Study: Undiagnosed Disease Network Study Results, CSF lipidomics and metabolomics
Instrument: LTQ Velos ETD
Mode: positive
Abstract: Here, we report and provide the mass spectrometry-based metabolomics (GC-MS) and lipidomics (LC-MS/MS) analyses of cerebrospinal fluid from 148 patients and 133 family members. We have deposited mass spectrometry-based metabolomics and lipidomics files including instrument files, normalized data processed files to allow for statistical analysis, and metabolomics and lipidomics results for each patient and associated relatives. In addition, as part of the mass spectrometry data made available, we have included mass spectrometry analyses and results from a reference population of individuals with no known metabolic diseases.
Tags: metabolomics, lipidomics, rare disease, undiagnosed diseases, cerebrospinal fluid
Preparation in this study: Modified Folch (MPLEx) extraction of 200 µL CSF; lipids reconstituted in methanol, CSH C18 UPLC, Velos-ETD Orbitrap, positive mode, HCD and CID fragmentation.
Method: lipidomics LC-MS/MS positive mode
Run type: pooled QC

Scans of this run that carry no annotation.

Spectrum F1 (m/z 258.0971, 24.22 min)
| m/z | rel. int. |
|---|---|
| 70.9625 | 354 |
| 95.1202 | 143 |
| 103.0721 | 133 |
| 113.1124 | 145 |
| 131.0325 | 224 |
| 138.0124 | 190 |
| 153.1735 | 351 |
| 158.1723 | 202 |
| 164.0292 | 164 |
| 165.1320 | 82 |
| 168.1952 | 212 |
| 171.2133 | 184 |
| 184.1772 | 359 |
| 185.8876 | 129 |
| 198.2331 | 959 |
| 201.1511 | 327 |
| 214.2604 | 167 |
| 216.0730 | 143 |
| 217.0275 | 219 |
| 240.2177 | 999 |
| 241.1797 | 928 |
| 242.2755 | 168 |

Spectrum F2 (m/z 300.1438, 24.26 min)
| m/z | rel. int. |
|---|---|
| 106.0191 | 59 |
| 138.1650 | 162 |
| 168.1567 | 51 |
| 232.0990 | 68 |
| 239.9213 | 122 |
| 240.7684 | 108 |
| 243.1772 | 178 |
| 243.9924 | 135 |
| 244.9383 | 211 |
| 247.2538 | 167 |
| 256.1949 | 83 |
| 272.1982 | 77 |
| 282.3118 | 640 |
| 283.1230 | 999 |

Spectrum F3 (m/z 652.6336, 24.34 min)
| m/z | rel. int. |
|---|---|
| 98.0799 | 718 |
| 131.0111 | 748 |
| 165.2107 | 810 |
| 204.0502 | 799 |
| 265.3230 | 891 |
| 299.9451 | 792 |
| 309.2750 | 960 |
| 340.7953 | 956 |
| 399.0744 | 826 |
| 427.8524 | 880 |
| 501.1371 | 943 |
| 504.5768 | 999 |

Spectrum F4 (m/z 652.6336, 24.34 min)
| m/z | rel. int. |
|---|---|
| 175.2155 | 64 |
| 194.1382 | 81 |
| 309.3480 | 87 |
| 322.3015 | 99 |
| 337.3673 | 125 |
| 338.4012 | 80 |
| 341.1674 | 142 |
| 343.0960 | 69 |
| 353.2578 | 76 |
| 368.2672 | 102 |
| 386.2905 | 113 |
| 561.4585 | 63 |
| 584.4829 | 108 |
| 592.5474 | 154 |
| 594.6321 | 204 |
| 607.1057 | 71 |
| 616.2227 | 80 |
| 617.3777 | 71 |
| 634.5137 | 728 |
| 635.4772 | 999 |

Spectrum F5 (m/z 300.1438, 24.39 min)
| m/z | rel. int. |
|---|---|
| 124.1411 | 76 |
| 129.1099 | 96 |
| 186.2267 | 68 |
| 228.0631 | 91 |
| 240.0622 | 294 |
| 258.0960 | 51 |
| 264.3057 | 124 |
| 282.2782 | 355 |
| 283.2213 | 999 |
| 283.9620 | 64 |

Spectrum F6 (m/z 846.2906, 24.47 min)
| m/z | rel. int. |
|---|---|
| 147.0657 | 181 |
| 149.0449 | 306 |
| 167.0556 | 25 |
| 207.0324 | 288 |
| 209.0115 | 35 |
| 221.0844 | 999 |
| 225.0430 | 403 |
| 239.0950 | 188 |
| 281.0511 | 409 |
| 285.0096 | 23 |
| 295.1030 | 233 |
| 299.0618 | 164 |
| 341.0187 | 27 |
| 355.0701 | 106 |
| 369.1221 | 75 |

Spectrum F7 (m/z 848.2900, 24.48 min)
| m/z | rel. int. |
|---|---|
| 147.0657 | 221 |
| 149.0447 | 426 |
| 207.0323 | 287 |
| 208.0325 | 55 |
| 209.0284 | 62 |
| 221.0843 | 999 |
| 222.0851 | 256 |
| 223.0811 | 190 |
| 225.0428 | 431 |
| 226.0436 | 82 |
| 227.0391 | 94 |
| 239.0948 | 187 |
| 240.0946 | 57 |
| 281.0511 | 357 |
| 282.0507 | 144 |
| 283.0476 | 131 |
| 295.1026 | 193 |
| 296.1040 | 64 |
| 297.1013 | 72 |
| 299.0615 | 151 |
| 301.0591 | 68 |
| 355.0691 | 62 |

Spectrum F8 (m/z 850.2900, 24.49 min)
| m/z | rel. int. |
|---|---|
| 206.9252 | 317 |
| 208.0317 | 196 |
| 209.0652 | 141 |
| 221.0200 | 999 |
| 222.0236 | 447 |
| 223.0081 | 710 |
| 223.9974 | 214 |
| 280.9944 | 177 |
| 282.0212 | 160 |
| 283.0260 | 198 |
| 295.1207 | 806 |
| 296.0905 | 492 |
| 297.0740 | 768 |
| 298.1469 | 201 |
| 299.0910 | 183 |
| 369.0999 | 552 |
| 370.0986 | 594 |
| 371.0874 | 889 |
| 372.1210 | 448 |
| 373.1121 | 255 |
| 831.8923 | 131 |
| 833.1012 | 787 |

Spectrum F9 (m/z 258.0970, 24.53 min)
| m/z | rel. int. |
|---|---|
| 106.0113 | 181 |
| 109.1411 | 108 |
| 132.1371 | 93 |
| 133.1494 | 193 |
| 147.1605 | 159 |
| 156.0384 | 196 |
| 163.1004 | 72 |
| 175.1149 | 72 |
| 183.1932 | 101 |
| 185.8184 | 223 |
| 187.1649 | 109 |
| 196.1719 | 163 |
| 197.1626 | 118 |
| 198.1288 | 997 |
| 199.1351 | 108 |
| 201.1181 | 200 |
| 212.1576 | 205 |
| 226.2196 | 173 |
| 230.2247 | 82 |
| 239.2964 | 396 |
| 240.2144 | 999 |
| 241.2095 | 551 |

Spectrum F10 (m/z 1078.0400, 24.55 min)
| m/z | rel. int. |
|---|---|
| 465.4800 | 291 |
| 635.4967 | 66 |
| 731.5952 | 58 |
| 732.5940 | 123 |
| 733.5798 | 999 |
| 734.6698 | 121 |
| 1000.8805 | 56 |
| 1031.0396 | 138 |
| 1042.6915 | 105 |
| 1059.8145 | 246 |
| 1060.7733 | 513 |

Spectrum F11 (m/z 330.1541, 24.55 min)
| m/z | rel. int. |
|---|---|
| 145.1044 | 154 |
| 186.0581 | 253 |
| 258.0977 | 28 |
| 268.2633 | 6 |
| 330.1556 | 999 |

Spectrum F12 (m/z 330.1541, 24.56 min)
| m/z | rel. int. |
|---|---|
| 130.0454 | 57 |
| 143.0553 | 49 |
| 145.1108 | 339 |
| 186.0829 | 999 |
| 207.1327 | 123 |
| 213.0935 | 101 |
| 229.1257 | 62 |
| 230.1029 | 55 |
| 237.2945 | 130 |
| 238.2747 | 137 |
| 255.3228 | 87 |
| 256.3048 | 102 |
| 258.2167 | 114 |
| 268.3283 | 568 |
| 270.2714 | 551 |
| 271.0819 | 91 |
| 272.1878 | 217 |
| 273.1298 | 95 |
| 283.3002 | 68 |
| 311.2331 | 381 |
| 312.1415 | 593 |
| 313.1634 | 211 |

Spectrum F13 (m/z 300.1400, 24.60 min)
| m/z | rel. int. |
|---|---|
| 128.1037 | 329 |
| 200.1600 | 188 |
| 207.2263 | 261 |
| 227.2272 | 341 |
| 232.1151 | 250 |
| 233.9853 | 248 |
| 240.1468 | 429 |
| 281.1517 | 139 |
| 282.2566 | 999 |
| 283.2287 | 609 |

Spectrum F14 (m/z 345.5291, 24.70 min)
| m/z | rel. int. |
|---|---|
| 137.1011 | 50 |
| 173.1164 | 33 |
| 185.1294 | 29 |
| 186.1431 | 41 |
| 197.1211 | 30 |
| 211.9983 | 21 |
| 227.2313 | 24 |
| 257.1909 | 21 |
| 260.1534 | 24 |
| 278.3120 | 45 |
| 285.2320 | 69 |
| 286.0951 | 46 |
| 287.8253 | 31 |
| 301.2656 | 26 |
| 302.2612 | 47 |
| 304.0342 | 147 |
| 304.9471 | 28 |
| 309.3611 | 27 |
| 317.2611 | 33 |
| 327.1841 | 999 |
| 328.2208 | 255 |
| 329.0220 | 27 |

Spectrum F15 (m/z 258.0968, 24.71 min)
| m/z | rel. int. |
|---|---|
| 62.0109 | 63 |
| 99.0806 | 127 |
| 108.1184 | 71 |
| 117.0928 | 140 |
| 125.0224 | 239 |
| 149.1249 | 70 |
| 157.0985 | 69 |
| 181.9606 | 64 |
| 184.1269 | 160 |
| 186.1258 | 298 |
| 194.2360 | 104 |
| 198.1775 | 316 |
| 200.0069 | 334 |
| 201.1797 | 203 |
| 210.0993 | 84 |
| 212.0792 | 118 |
| 213.1894 | 90 |
| 215.2474 | 74 |
| 226.2100 | 192 |
| 229.1315 | 65 |
| 240.2637 | 999 |
| 241.1217 | 349 |

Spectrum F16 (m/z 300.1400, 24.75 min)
| m/z | rel. int. |
|---|---|
| 158.1540 | 254 |
| 163.1564 | 66 |
| 225.2689 | 129 |
| 240.0663 | 56 |
| 244.8294 | 76 |
| 253.0703 | 170 |
| 255.9458 | 171 |
| 258.3246 | 187 |
| 259.0139 | 54 |
| 261.9059 | 63 |
| 282.2048 | 568 |
| 283.1893 | 999 |

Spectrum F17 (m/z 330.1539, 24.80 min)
| m/z | rel. int. |
|---|---|
| 73.0959 | 50 |
| 130.1005 | 101 |
| 135.0559 | 71 |
| 144.0909 | 57 |
| 145.1787 | 177 |
| 149.1386 | 54 |
| 186.0981 | 999 |
| 187.0975 | 62 |
| 207.2592 | 276 |
| 213.1323 | 76 |
| 219.2292 | 56 |
| 237.2081 | 153 |
| 255.2821 | 95 |
| 256.2385 | 78 |
| 258.2350 | 92 |
| 268.2935 | 320 |
| 269.2744 | 181 |
| 270.2874 | 617 |
| 288.1393 | 55 |
| 311.2662 | 336 |
| 312.1908 | 604 |
| 313.1790 | 275 |

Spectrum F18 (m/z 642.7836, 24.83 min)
| m/z | rel. int. |
|---|---|
| 137.1200 | 9 |
| 151.1510 | 6 |
| 153.1462 | 7 |
| 249.2742 | 23 |
| 267.2556 | 104 |
| 268.2457 | 5 |
| 323.3233 | 5 |
| 642.7872 | 999 |

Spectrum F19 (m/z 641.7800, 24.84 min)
| m/z | rel. int. |
|---|---|
| 137.1619 | 108 |
| 151.0756 | 86 |
| 165.1474 | 62 |
| 171.9261 | 20 |
| 178.8011 | 32 |
| 185.0958 | 21 |
| 249.2639 | 305 |
| 250.2307 | 24 |
| 267.1765 | 999 |
| 268.2308 | 63 |
| 326.3837 | 44 |
| 358.3798 | 51 |
| 520.5684 | 28 |
| 614.0987 | 29 |
| 618.2781 | 28 |
| 622.6926 | 22 |
| 626.0361 | 30 |

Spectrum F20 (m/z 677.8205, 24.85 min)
| m/z | rel. int. |
|---|---|
| 341.2591 | 559 |
| 342.2233 | 37 |
| 617.8102 | 27 |
| 619.5139 | 24 |
| 642.7124 | 999 |
| 643.4241 | 32 |
| 659.6283 | 290 |
| 660.6063 | 276 |
| 661.4012 | 343 |
| 669.2793 | 24 |

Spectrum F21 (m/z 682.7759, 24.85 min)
| m/z | rel. int. |
|---|---|
| 681.7712 | 157 |
| 682.3713 | 5 |
| 682.4761 | 8 |
| 682.5817 | 7 |
| 682.7768 | 999 |
| 683.0119 | 6 |
| 683.0613 | 5 |
| 683.1184 | 5 |

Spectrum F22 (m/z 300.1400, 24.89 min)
| m/z | rel. int. |
|---|---|
| 168.1877 | 348 |
| 212.1090 | 697 |
| 225.2461 | 692 |
| 240.1118 | 999 |
| 245.2160 | 547 |
| 253.2062 | 490 |
| 254.0931 | 329 |
| 257.1924 | 134 |
| 264.1534 | 137 |
| 265.0848 | 198 |

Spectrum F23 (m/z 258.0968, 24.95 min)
| m/z | rel. int. |
|---|---|
| 117.0951 | 124 |
| 119.0485 | 97 |
| 123.1219 | 57 |
| 131.1016 | 71 |
| 133.1156 | 61 |
| 166.0374 | 175 |
| 170.1116 | 70 |
| 172.0841 | 66 |
| 183.2186 | 70 |
| 184.1811 | 90 |
| 185.1809 | 81 |
| 186.1681 | 71 |
| 198.1116 | 328 |
| 201.0087 | 396 |
| 211.9990 | 197 |
| 216.1420 | 302 |
| 219.1212 | 151 |
| 223.2245 | 190 |
| 228.2604 | 294 |
| 229.1281 | 87 |
| 240.1888 | 999 |
| 241.0790 | 425 |

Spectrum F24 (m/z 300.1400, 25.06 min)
| m/z | rel. int. |
|---|---|
| 90.1084 | 714 |
| 101.0159 | 54 |
| 157.1051 | 65 |
| 168.0304 | 260 |
| 186.1739 | 252 |
| 198.9289 | 223 |
| 238.0918 | 274 |
| 244.9241 | 147 |
| 254.1812 | 131 |
| 258.1673 | 79 |
| 265.0946 | 199 |
| 268.1298 | 342 |
| 282.2524 | 999 |
| 283.2287 | 837 |

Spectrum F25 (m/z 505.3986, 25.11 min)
| m/z | rel. int. |
|---|---|
| 253.1011 | 938 |
| 253.9826 | 54 |
| 267.0741 | 96 |
| 268.9346 | 76 |
| 283.0676 | 58 |
| 371.1829 | 52 |
| 384.3791 | 81 |
| 387.2060 | 62 |
| 437.1103 | 81 |
| 445.1679 | 152 |
| 446.2190 | 50 |
| 447.1858 | 113 |
| 463.1005 | 79 |
| 469.2806 | 103 |
| 476.1212 | 72 |
| 486.5529 | 51 |
| 487.4291 | 486 |
| 488.2927 | 324 |
| 490.2908 | 51 |
| 496.7694 | 323 |
| 497.4185 | 223 |
| 505.4049 | 999 |

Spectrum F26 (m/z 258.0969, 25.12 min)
| m/z | rel. int. |
|---|---|
| 72.0713 | 59 |
| 95.1340 | 88 |
| 113.0968 | 68 |
| 126.1429 | 69 |
| 129.0949 | 59 |
| 147.1920 | 60 |
| 168.1610 | 214 |
| 171.1566 | 112 |
| 172.0097 | 80 |
| 180.9251 | 92 |
| 183.0897 | 121 |
| 197.0240 | 54 |
| 197.9377 | 444 |
| 198.9775 | 67 |
| 212.1755 | 160 |
| 215.2143 | 68 |
| 220.1478 | 91 |
| 222.1908 | 62 |
| 237.0267 | 85 |
| 239.1917 | 128 |
| 240.1763 | 999 |
| 241.1883 | 634 |

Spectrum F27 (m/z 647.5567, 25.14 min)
| m/z | rel. int. |
|---|---|
| 147.1164 | 7 |
| 189.1633 | 8 |
| 341.3054 | 9 |
| 347.1769 | 31 |
| 363.2860 | 5 |
| 385.2286 | 10 |
| 403.2396 | 11 |
| 441.2914 | 101 |
| 591.3960 | 27 |
| 647.5516 | 999 |

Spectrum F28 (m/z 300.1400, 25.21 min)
| m/z | rel. int. |
|---|---|
| 110.0956 | 232 |
| 202.0405 | 110 |
| 225.0965 | 178 |
| 226.1097 | 288 |
| 239.1866 | 131 |
| 240.1270 | 338 |
| 245.0693 | 398 |
| 254.2453 | 109 |
| 258.0011 | 184 |
| 282.2510 | 435 |
| 283.2024 | 999 |

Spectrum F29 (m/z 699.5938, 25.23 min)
| m/z | rel. int. |
|---|---|
| 269.2675 | 54 |
| 357.2285 | 473 |
| 375.2144 | 153 |
| 385.2648 | 24 |
| 429.2320 | 999 |
| 681.4814 | 507 |

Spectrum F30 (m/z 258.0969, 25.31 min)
| m/z | rel. int. |
|---|---|
| 90.0911 | 166 |
| 115.0353 | 267 |
| 145.1434 | 260 |
| 158.0413 | 137 |
| 159.9446 | 154 |
| 164.1849 | 139 |
| 167.0285 | 115 |
| 167.9948 | 103 |
| 175.0758 | 106 |
| 182.1851 | 114 |
| 183.1817 | 819 |
| 193.1140 | 130 |
| 196.1413 | 224 |
| 198.2369 | 606 |
| 199.9544 | 237 |
| 214.1859 | 198 |
| 215.2198 | 277 |
| 216.8825 | 356 |
| 229.1748 | 300 |
| 240.2180 | 999 |
| 241.1007 | 553 |
| 246.0651 | 235 |

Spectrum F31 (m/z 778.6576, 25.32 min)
| m/z | rel. int. |
|---|---|
| 731.5217 | 47 |
| 743.5416 | 999 |
| 760.6525 | 126 |
| 761.5616 | 253 |

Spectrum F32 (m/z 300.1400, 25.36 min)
| m/z | rel. int. |
|---|---|
| 106.0989 | 112 |
| 137.1812 | 81 |
| 198.9216 | 93 |
| 206.1808 | 400 |
| 212.2231 | 134 |
| 240.0522 | 288 |
| 252.0177 | 131 |
| 258.0666 | 296 |
| 262.1576 | 124 |
| 272.0073 | 201 |
| 282.0711 | 308 |
| 283.2403 | 999 |

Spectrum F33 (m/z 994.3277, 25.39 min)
| m/z | rel. int. |
|---|---|
| 147.0656 | 204 |
| 149.0448 | 349 |
| 167.0553 | 25 |
| 207.0324 | 323 |
| 209.0116 | 49 |
| 221.0843 | 999 |
| 225.0429 | 484 |
| 239.0949 | 198 |
| 266.9989 | 26 |
| 281.0510 | 468 |
| 285.0094 | 27 |
| 295.1029 | 162 |
| 299.0617 | 196 |
| 341.0176 | 39 |
| 355.0701 | 110 |
| 369.1216 | 52 |

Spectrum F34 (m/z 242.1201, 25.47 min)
| m/z | rel. int. |
|---|---|
| 100.1382 | 38 |
| 100.9994 | 147 |
| 126.0263 | 45 |
| 138.0757 | 43 |
| 143.0873 | 46 |
| 154.1306 | 78 |
| 156.1607 | 127 |
| 166.1161 | 60 |
| 170.1830 | 95 |
| 171.9315 | 34 |
| 182.0701 | 999 |
| 183.1057 | 325 |
| 185.1521 | 23 |
| 189.2007 | 79 |
| 196.1766 | 89 |
| 198.9239 | 39 |
| 200.1237 | 410 |
| 206.2142 | 48 |
| 215.0182 | 43 |
| 222.1914 | 58 |
| 224.1637 | 411 |
| 225.1711 | 314 |

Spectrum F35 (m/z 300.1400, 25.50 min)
| m/z | rel. int. |
|---|---|
| 106.0780 | 954 |
| 111.9898 | 261 |
| 155.0184 | 208 |
| 168.0882 | 433 |
| 184.0711 | 999 |
| 199.8907 | 544 |
| 226.2670 | 344 |
| 230.1012 | 503 |
| 236.1740 | 246 |
| 237.9648 | 238 |
| 240.1488 | 788 |
| 245.2482 | 401 |
| 264.2067 | 418 |
| 265.2400 | 193 |

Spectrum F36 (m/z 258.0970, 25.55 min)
| m/z | rel. int. |
|---|---|
| 97.0477 | 127 |
| 104.0829 | 209 |
| 106.0971 | 169 |
| 136.9949 | 324 |
| 158.1270 | 137 |
| 161.1831 | 569 |
| 166.1909 | 102 |
| 168.1730 | 90 |
| 172.1604 | 161 |
| 186.0013 | 201 |
| 197.9041 | 133 |
| 199.9588 | 253 |
| 201.0908 | 412 |
| 202.1465 | 216 |
| 212.1742 | 110 |
| 214.2002 | 114 |
| 216.1161 | 250 |
| 221.0923 | 131 |
| 235.0657 | 255 |
| 238.9758 | 226 |
| 241.1517 | 999 |
| 243.2066 | 82 |

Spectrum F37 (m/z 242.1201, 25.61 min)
| m/z | rel. int. |
|---|---|
| 99.0615 | 36 |
| 150.0765 | 45 |
| 157.1935 | 43 |
| 165.1446 | 72 |
| 170.1266 | 148 |
| 172.1190 | 22 |
| 174.1487 | 30 |
| 181.1030 | 57 |
| 182.2024 | 999 |
| 183.1615 | 226 |
| 184.1546 | 81 |
| 189.0612 | 25 |
| 189.8201 | 20 |
| 196.1025 | 613 |
| 205.8882 | 130 |
| 224.2606 | 534 |
| 225.1949 | 181 |

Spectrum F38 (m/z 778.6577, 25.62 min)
| m/z | rel. int. |
|---|---|
| 731.6288 | 56 |
| 743.6025 | 999 |
| 760.6539 | 105 |
| 761.6071 | 275 |
| 762.3599 | 27 |
| 763.4266 | 34 |

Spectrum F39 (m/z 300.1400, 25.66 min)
| m/z | rel. int. |
|---|---|
| 102.0867 | 62 |
| 106.1061 | 101 |
| 151.1591 | 78 |
| 226.2434 | 45 |
| 232.2654 | 106 |
| 240.1743 | 114 |
| 242.2461 | 654 |
| 243.1363 | 163 |
| 256.2862 | 245 |
| 256.9814 | 116 |
| 257.8416 | 85 |
| 282.2968 | 999 |
| 283.1764 | 275 |

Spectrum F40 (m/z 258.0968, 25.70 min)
| m/z | rel. int. |
|---|---|
| 102.1286 | 154 |
| 109.0955 | 249 |
| 111.0994 | 169 |
| 123.1122 | 269 |
| 126.0814 | 215 |
| 159.1690 | 90 |
| 168.2083 | 114 |
| 169.1372 | 121 |
| 175.1379 | 150 |
| 189.2291 | 123 |
| 198.1787 | 499 |
| 199.1786 | 552 |
| 201.1674 | 230 |
| 201.9875 | 140 |
| 211.9391 | 162 |
| 213.1499 | 208 |
| 222.1830 | 89 |
| 238.1709 | 111 |
| 240.1316 | 999 |
| 241.2409 | 702 |
| 243.0274 | 89 |
| 258.0975 | 720 |

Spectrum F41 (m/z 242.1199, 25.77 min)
| m/z | rel. int. |
|---|---|
| 88.1101 | 36 |
| 93.0426 | 51 |
| 101.1292 | 226 |
| 140.1599 | 42 |
| 156.1249 | 149 |
| 165.1415 | 124 |
| 166.0307 | 42 |
| 168.1232 | 55 |
| 169.1739 | 78 |
| 170.2177 | 87 |
| 171.1208 | 42 |
| 181.1733 | 51 |
| 182.0663 | 996 |
| 183.0570 | 212 |
| 184.2259 | 474 |
| 196.1010 | 250 |
| 200.1026 | 602 |
| 206.2090 | 80 |
| 207.1441 | 85 |
| 214.1947 | 60 |
| 224.2729 | 999 |
| 225.2289 | 222 |

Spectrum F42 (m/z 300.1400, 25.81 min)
| m/z | rel. int. |
|---|---|
| 168.0260 | 373 |
| 181.0608 | 91 |
| 187.0450 | 199 |
| 206.1460 | 221 |
| 214.8993 | 57 |
| 227.2705 | 37 |
| 232.1076 | 57 |
| 237.1007 | 148 |
| 240.1831 | 578 |
| 241.2730 | 46 |
| 242.2140 | 309 |
| 254.0192 | 100 |
| 282.3156 | 669 |
| 283.2384 | 999 |

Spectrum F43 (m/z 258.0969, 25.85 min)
| m/z | rel. int. |
|---|---|
| 90.1236 | 402 |
| 122.9069 | 58 |
| 124.1160 | 59 |
| 129.0883 | 60 |
| 152.1124 | 43 |
| 159.1752 | 49 |
| 168.0920 | 44 |
| 172.1776 | 51 |
| 182.0930 | 82 |
| 184.1489 | 75 |
| 194.1740 | 41 |
| 197.0762 | 48 |
| 199.0496 | 74 |
| 200.1078 | 77 |
| 212.2588 | 41 |
| 215.8169 | 98 |
| 222.2235 | 79 |
| 229.2309 | 64 |
| 239.1254 | 75 |
| 240.1130 | 999 |
| 241.1393 | 474 |
| 241.9885 | 102 |

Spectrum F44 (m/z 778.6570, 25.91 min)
| m/z | rel. int. |
|---|---|
| 731.5685 | 45 |
| 743.5881 | 999 |
| 760.6933 | 124 |
| 761.6191 | 252 |
| 763.1548 | 20 |

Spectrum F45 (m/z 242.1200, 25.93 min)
| m/z | rel. int. |
|---|---|
| 101.1311 | 39 |
| 117.0129 | 48 |
| 139.0987 | 60 |
| 143.1655 | 63 |
| 154.0887 | 52 |
| 156.2032 | 137 |
| 160.0984 | 59 |
| 165.2012 | 58 |
| 170.0094 | 44 |
| 182.0580 | 999 |
| 183.1417 | 661 |
| 196.1974 | 184 |
| 197.2065 | 43 |
| 198.1791 | 29 |
| 199.2148 | 126 |
| 200.1103 | 339 |
| 200.8466 | 25 |
| 207.1826 | 63 |
| 212.1109 | 48 |
| 214.2092 | 57 |
| 224.1956 | 447 |
| 225.1643 | 179 |

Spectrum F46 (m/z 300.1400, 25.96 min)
| m/z | rel. int. |
|---|---|
| 121.0488 | 398 |
| 124.1682 | 207 |
| 186.8399 | 126 |
| 189.1196 | 112 |
| 219.2614 | 125 |
| 236.9429 | 129 |
| 240.0352 | 297 |
| 242.2719 | 179 |
| 243.2411 | 248 |
| 254.1777 | 473 |
| 255.9313 | 72 |
| 257.1249 | 539 |
| 261.9391 | 277 |
| 282.2772 | 118 |
| 283.1848 | 999 |

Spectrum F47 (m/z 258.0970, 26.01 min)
| m/z | rel. int. |
|---|---|
| 57.9000 | 104 |
| 59.0349 | 72 |
| 81.0100 | 250 |
| 90.0793 | 458 |
| 106.1345 | 275 |
| 133.0948 | 71 |
| 138.1613 | 75 |
| 162.1405 | 172 |
| 168.1255 | 188 |
| 170.0076 | 106 |
| 183.2190 | 404 |
| 186.0291 | 266 |
| 198.1961 | 935 |
| 199.0663 | 145 |
| 199.9272 | 362 |
| 201.1519 | 548 |
| 212.0792 | 517 |
| 213.1585 | 195 |
| 216.7703 | 197 |
| 222.9266 | 103 |
| 227.0900 | 71 |
| 241.1652 | 999 |

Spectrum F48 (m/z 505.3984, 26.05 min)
| m/z | rel. int. |
|---|---|
| 249.2342 | 53 |
| 253.0114 | 999 |
| 254.0414 | 71 |
| 267.0061 | 192 |
| 269.0912 | 97 |
| 271.0075 | 54 |
| 282.8751 | 66 |
| 351.3773 | 58 |
| 386.3868 | 72 |
| 387.2133 | 68 |
| 437.4792 | 69 |
| 445.2884 | 210 |
| 446.3136 | 53 |
| 447.2525 | 155 |
| 449.3277 | 159 |
| 461.1881 | 61 |
| 469.2151 | 137 |
| 475.0897 | 68 |
| 487.4448 | 593 |
| 488.3269 | 170 |
| 496.0909 | 55 |
| 497.0664 | 651 |

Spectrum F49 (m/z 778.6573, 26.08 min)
| m/z | rel. int. |
|---|---|
| 507.5013 | 25 |
| 731.5709 | 48 |
| 743.5423 | 999 |
| 744.1821 | 29 |
| 760.5880 | 118 |
| 761.5448 | 284 |
| 762.6561 | 27 |

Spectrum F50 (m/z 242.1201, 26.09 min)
| m/z | rel. int. |
|---|---|
| 72.0040 | 23 |
| 121.1548 | 22 |
| 122.1270 | 44 |
| 127.9954 | 45 |
| 156.1531 | 80 |
| 166.1195 | 31 |
| 173.1611 | 59 |
| 182.0295 | 999 |
| 183.1113 | 350 |
| 196.2057 | 195 |
| 200.1443 | 142 |
| 205.2466 | 28 |
| 214.0735 | 106 |
| 224.1224 | 314 |
| 225.1978 | 49 |

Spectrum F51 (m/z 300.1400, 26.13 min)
| m/z | rel. int. |
|---|---|
| 136.8857 | 112 |
| 156.1196 | 45 |
| 168.0154 | 204 |
| 172.0677 | 42 |
| 181.0453 | 26 |
| 198.0169 | 23 |
| 201.1274 | 28 |
| 206.1873 | 26 |
| 231.9225 | 47 |
| 240.0554 | 165 |
| 251.1209 | 29 |
| 264.0631 | 199 |
| 282.1417 | 999 |
| 283.2122 | 184 |

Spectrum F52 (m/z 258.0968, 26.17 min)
| m/z | rel. int. |
|---|---|
| 85.1088 | 168 |
| 95.1131 | 117 |
| 106.0921 | 135 |
| 122.1346 | 115 |
| 162.2098 | 81 |
| 163.9416 | 96 |
| 167.9950 | 107 |
| 179.9309 | 351 |
| 181.2007 | 173 |
| 183.2064 | 444 |
| 184.2343 | 230 |
| 188.0009 | 182 |
| 199.1561 | 397 |
| 201.0312 | 267 |
| 202.0996 | 106 |
| 227.7789 | 85 |
| 229.1764 | 90 |
| 230.1569 | 366 |
| 234.7802 | 113 |
| 240.2285 | 999 |
| 241.1812 | 652 |
| 243.1776 | 191 |

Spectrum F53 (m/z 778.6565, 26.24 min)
| m/z | rel. int. |
|---|---|
| 507.4252 | 46 |
| 535.4620 | 33 |
| 731.5779 | 53 |
| 742.2456 | 23 |
| 743.6066 | 999 |
| 760.6615 | 132 |
| 761.5827 | 291 |
| 762.2219 | 26 |
| 778.6647 | 359 |

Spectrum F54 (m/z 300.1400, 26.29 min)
| m/z | rel. int. |
|---|---|
| 110.0031 | 148 |
| 113.0861 | 124 |
| 168.1100 | 150 |
| 202.0828 | 349 |
| 239.1595 | 177 |
| 254.2353 | 63 |
| 273.0695 | 67 |
| 282.2383 | 429 |
| 283.3012 | 999 |

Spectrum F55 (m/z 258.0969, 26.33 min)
| m/z | rel. int. |
|---|---|
| 55.0079 | 85 |
| 56.0563 | 63 |
| 70.8804 | 156 |
| 104.1084 | 83 |
| 123.1478 | 140 |
| 129.1099 | 87 |
| 154.8507 | 100 |
| 170.0312 | 62 |
| 178.2152 | 126 |
| 198.0889 | 357 |
| 198.9940 | 223 |
| 200.1605 | 258 |
| 213.1277 | 95 |
| 213.9197 | 57 |
| 217.1203 | 68 |
| 217.9854 | 64 |
| 220.2037 | 83 |
| 223.1585 | 128 |
| 230.0965 | 168 |
| 240.0892 | 999 |
| 241.1150 | 401 |
| 242.0279 | 89 |

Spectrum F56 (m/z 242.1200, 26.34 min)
| m/z | rel. int. |
|---|---|
| 109.1180 | 27 |
| 121.0678 | 32 |
| 138.1179 | 49 |
| 165.2075 | 73 |
| 169.1436 | 83 |
| 182.0774 | 999 |
| 183.1809 | 373 |
| 185.0035 | 29 |
| 188.0254 | 35 |
| 197.1952 | 39 |
| 200.1254 | 193 |
| 214.1216 | 191 |
| 225.2051 | 113 |

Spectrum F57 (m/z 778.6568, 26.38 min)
| m/z | rel. int. |
|---|---|
| 143.0874 | 83 |
| 171.1192 | 114 |
| 184.0733 | 999 |
| 191.8987 | 78 |
| 205.1647 | 74 |
| 219.7621 | 102 |
| 356.7335 | 94 |
| 414.2847 | 93 |
| 479.6865 | 83 |
| 507.4463 | 134 |
| 521.4563 | 127 |
| 522.5275 | 251 |
| 553.9215 | 110 |
| 627.7656 | 110 |
| 698.2009 | 94 |
| 714.2386 | 94 |

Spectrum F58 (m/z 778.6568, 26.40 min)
| m/z | rel. int. |
|---|---|
| 507.4283 | 66 |
| 521.5712 | 47 |
| 522.6664 | 27 |
| 535.5845 | 29 |
| 731.5772 | 54 |
| 743.6026 | 999 |
| 744.2554 | 26 |
| 760.8646 | 187 |
| 761.6697 | 255 |
| 762.9476 | 23 |

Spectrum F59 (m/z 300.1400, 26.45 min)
| m/z | rel. int. |
|---|---|
| 106.0774 | 115 |
| 113.8903 | 175 |
| 153.0824 | 271 |
| 159.1159 | 366 |
| 168.1191 | 516 |
| 171.1350 | 144 |
| 183.1609 | 104 |
| 186.0518 | 112 |
| 188.0596 | 170 |
| 195.2029 | 97 |
| 225.1799 | 180 |
| 240.1185 | 999 |
| 241.1626 | 174 |
| 254.1051 | 81 |
| 265.1147 | 684 |
| 266.2222 | 76 |
| 270.1702 | 214 |
| 281.2946 | 163 |
| 283.1443 | 991 |

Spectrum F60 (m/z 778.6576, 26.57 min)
| m/z | rel. int. |
|---|---|
| 522.5371 | 27 |
| 731.6437 | 64 |
| 743.5726 | 999 |
| 760.7181 | 155 |
| 761.6309 | 271 |

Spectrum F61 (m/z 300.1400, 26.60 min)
| m/z | rel. int. |
|---|---|
| 109.1124 | 64 |
| 149.1611 | 50 |
| 183.0780 | 184 |
| 211.9475 | 92 |
| 232.2598 | 60 |
| 240.1142 | 299 |
| 240.9839 | 172 |
| 254.2629 | 92 |
| 264.2569 | 98 |
| 264.8943 | 77 |
| 272.0216 | 151 |
| 282.2213 | 999 |
| 283.2584 | 267 |

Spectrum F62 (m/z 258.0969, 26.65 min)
| m/z | rel. int. |
|---|---|
| 90.0859 | 384 |
| 95.1201 | 53 |
| 99.0179 | 112 |
| 103.0200 | 77 |
| 137.1364 | 188 |
| 138.0783 | 64 |
| 141.1776 | 74 |
| 164.1252 | 69 |
| 168.1983 | 87 |
| 170.0914 | 66 |
| 172.1777 | 60 |
| 184.1765 | 235 |
| 198.0990 | 480 |
| 200.0956 | 208 |
| 212.1998 | 54 |
| 213.2576 | 143 |
| 216.0257 | 384 |
| 228.2737 | 110 |
| 230.1110 | 73 |
| 237.2702 | 75 |
| 240.1826 | 999 |
| 241.1741 | 463 |

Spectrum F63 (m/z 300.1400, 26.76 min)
| m/z | rel. int. |
|---|---|
| 183.2010 | 47 |
| 206.2602 | 86 |
| 207.1499 | 37 |
| 240.2975 | 278 |
| 240.9279 | 117 |
| 245.2691 | 95 |
| 254.2746 | 87 |
| 258.1207 | 148 |
| 283.1356 | 999 |
